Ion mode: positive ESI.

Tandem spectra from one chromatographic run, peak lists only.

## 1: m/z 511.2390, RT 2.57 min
strong (>30%): 407.2269
medium (5-30%): 91.0578 217.1252 363.2000 408.2307
weak (<5%): 364.2044

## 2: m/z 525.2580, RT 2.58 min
strong (>30%): 407.2265
medium (5-30%): 363.2015 408.2300
weak (<5%): 91.0565

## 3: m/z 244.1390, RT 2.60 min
strong (>30%): 91.0583 103.0560 107.0517 108.0841 182.1046 202.0810 203.0904
medium (5-30%): 77.0419 128.0640 152.0728

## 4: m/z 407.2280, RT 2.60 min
strong (>30%): 407.2268
medium (5-30%): 91.0588 120.0829 130.0707 131.0835 155.0889 159.1171 173.0984 221.1386 363.2022

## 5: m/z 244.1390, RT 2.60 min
strong (>30%): 79.0575 91.0582 96.0853 103.0574 108.0823 191.0902 203.0932
medium (5-30%): 96.0760 105.0715 182.0964

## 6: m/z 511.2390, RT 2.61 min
strong (>30%): 407.2272
medium (5-30%): 217.1251 363.1997 408.2311
weak (<5%): 91.0575 409.2327

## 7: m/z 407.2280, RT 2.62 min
strong (>30%): 407.2255
medium (5-30%): 91.0568 105.0702 120.0862 145.1076 169.0752 181.1035 182.1142 211.1187 363.2014

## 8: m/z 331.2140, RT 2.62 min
strong (>30%): 96.1250 105.0732 128.0671 142.0792 165.0736 191.0862 203.0926 205.1029 245.1395 278.8943

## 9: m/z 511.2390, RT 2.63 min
strong (>30%): 407.2272
medium (5-30%): 217.1248 363.2010 408.2308

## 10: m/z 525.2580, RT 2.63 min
strong (>30%): 407.2269
medium (5-30%): 91.0572 217.1246 229.0884 285.1523 363.2003 379.1934 405.2151 408.2315 423.2248

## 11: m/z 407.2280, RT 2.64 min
strong (>30%): 120.0854 407.2257
medium (5-30%): 91.0575 132.0851 152.1067 164.9554 195.1100 206.1104 220.0027 338.8558

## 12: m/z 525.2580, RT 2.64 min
strong (>30%): 407.2261 423.2215
medium (5-30%): 229.0911 328.1677 363.1986 379.1933 405.2128 408.2273 424.2263 465.2341
